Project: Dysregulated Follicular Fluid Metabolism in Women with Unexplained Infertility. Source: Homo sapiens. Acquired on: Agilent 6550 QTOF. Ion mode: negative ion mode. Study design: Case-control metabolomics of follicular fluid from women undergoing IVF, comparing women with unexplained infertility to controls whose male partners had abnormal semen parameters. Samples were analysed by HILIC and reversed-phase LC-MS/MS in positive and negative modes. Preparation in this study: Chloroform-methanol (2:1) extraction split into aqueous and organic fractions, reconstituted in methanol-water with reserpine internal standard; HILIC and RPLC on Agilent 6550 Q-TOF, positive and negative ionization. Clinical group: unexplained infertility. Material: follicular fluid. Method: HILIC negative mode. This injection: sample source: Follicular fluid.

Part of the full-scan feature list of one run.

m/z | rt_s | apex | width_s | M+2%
209.0301 | 34 | 7.5e2 | 5 | -
121.0288 | 35 | 5.2e2 | 15 | -
246.9276 | 35 | 4.4e2 | 9 | -
165.8390 | 37 | 5.0e2 | 14 | -
196.9447 | 37 | 3.9e2 | 7 | -
144.0452 | 70 | 1.1e3 | 20 | -
262.9953 | 74 | 1.1e3 | 29 | -
433.1204 | 74 | 1.1e3 | 12 | -
183.9621 | 80 | 1.1e3 | 16 | -
160.9147 | 80 | 8.6e2 | 11 | -
320.9512 | 80 | 8.0e2 | 17 | -
310.9284 | 80 | 6.8e2 | 27 | -
264.9880 | 80 | 5.2e2 | 30 | -
210.8417 | 82 | 1.0e3 | 72 | -
150.9467 | 82 | 6.8e2 | 72 | -
220.9837 | 82 | 5.8e2 | 50 | -
440.0651 | 85 | 1.1e3 | 17 | -
312.8826 | 85 | 1.1e3 | 17 | -
504.9600 | 85 | 9.6e2 | 17 | -
281.0010 | 91 | 9.3e2 | 22 | -
267.8471 | 91 | 8.9e2 | 27 | -
488.9183 | 91 | 8.1e2 | 16 | -
446.9913 | 91 | 7.6e2 | 16 | -
261.8137 | 94 | 1.1e3 | 24 | -
317.8301 | 94 | 1.1e3 | 16 | -
291.8840 | 94 | 1.0e3 | 16 | -
288.9450 | 94 | 9.7e2 | 28 | -
466.9301 | 94 | 9.3e2 | 16 | -
301.9420 | 94 | 8.0e2 | 23 | -
454.0791 | 94 | 6.6e2 | 66 | -
210.9096 | 94 | 6.0e2 | 23 | -
127.8694 | 99 | 1.0e3 | 36 | -
186.0547 | 99 | 1.0e3 | 24 | -
300.8914 | 99 | 8.6e2 | 24 | -
262.8549 | 99 | 6.8e2 | 12 | -
183.9121 | 101 | 7.7e2 | 62 | -
187.8717 | 101 | 7.2e2 | 38 | -
261.8937 | 101 | 5.8e2 | 20 | -
182.9535 | 101 | 5.5e2 | 43 | -
113.0233 | 101 | 4.4e2 | 23 | -
293.9739 | 103 | 9.1e2 | 13 | -
526.8892 | 103 | 3.5e2 | 13 | -
644.1477 | 108 | 1.1e3 | 12 | -
279.9233 | 108 | 1.0e3 | 12 | -
399.8599 | 108 | 6.8e2 | 13 | -
353.9296 | 108 | 5.4e2 | 18 | -
283.2629 | 108 | 4.6e2 | 39 | -
459.8187 | 108 | 3.5e2 | 13 | -
423.0529 | 112 | 6.5e2 | 10 | -
620.1673 | 112 | 6.1e2 | 10 | -
152.8825 | 115 | 1.1e3 | 91 | -
286.9457 | 115 | 7.6e2 | 19 | -
300.9885 | 115 | 6.6e2 | 15 | -
228.9795 | 115 | 6.4e2 | 16 | -
272.7977 | 115 | 6.4e2 | 21 | -
230.9868 | 115 | 5.7e2 | 11 | -
287.0263 | 118 | 1.0e3 | 9 | -
186.9919 | 118 | 8.6e2 | 12 | -
648.0831 | 118 | 8.0e2 | 12 | -
146.9607 | 118 | 7.3e2 | 24 | -
289.9107 | 118 | 7.0e2 | 11 | -
418.1040 | 118 | 4.8e2 | 15 | -
264.9910 | 118 | 4.3e2 | 9 | -
173.8294 | 118 | 3.9e2 | 13 | -
348.9978 | 121 | 9.3e2 | 7 | -
126.9023 | 121 | 9.0e2 | 17 | -
237.9320 | 121 | 8.7e2 | 14 | -
263.8810 | 121 | 8.5e2 | 20 | -
208.9810 | 121 | 8.4e2 | 12 | -
378.1518 | 121 | 8.0e2 | 7 | -
268.9878 | 121 | 7.7e2 | 20 | -
247.9618 | 121 | 7.6e2 | 12 | -
265.8780 | 121 | 7.6e2 | 21 | -
300.9854 | 121 | 6.9e2 | 12 | -
346.9882 | 121 | 6.4e2 | 18 | -
116.9715 | 121 | 6.4e2 | 13 | -
202.9648 | 121 | 3.8e2 | 11 | -
364.9603 | 121 | 3.6e2 | 11 | -
294.0568 | 121 | 3.4e2 | 9 | -
185.8757 | 122 | 9.5e2 | 67 | -
183.8782 | 122 | 9.3e2 | 18 | -
355.0096 | 122 | 9.1e2 | 28 | -
219.0046 | 122 | 9.0e2 | 17 | -
258.9615 | 122 | 8.7e2 | 12 | -
344.9868 | 122 | 8.1e2 | 7 | -
251.9384 | 122 | 5.7e2 | 11 | -
336.8680 | 122 | 5.2e2 | 8 | -
290.9558 | 122 | 4.4e2 | 10 | -
270.9817 | 122 | 3.9e2 | 11 | -
346.8995 | 122 | 3.6e2 | 11 | -
354.9374 | 122 | 3.5e2 | 8 | -
176.0446 | 122 | 3.1e2 | 5 | -
143.8651 | 123 | 1.1e3 | 42 | -
136.9306 | 123 | 1.0e3 | 24 | -
706.2115 | 123 | 7.7e2 | 14 | -
212.8417 | 123 | 7.4e2 | 46 | -
236.9855 | 123 | 7.1e2 | 9 | -
143.0692 | 123 | 6.6e2 | 13 | -
161.8747 | 123 | 6.0e2 | 32 | -
182.9851 | 123 | 5.5e2 | 24 | -
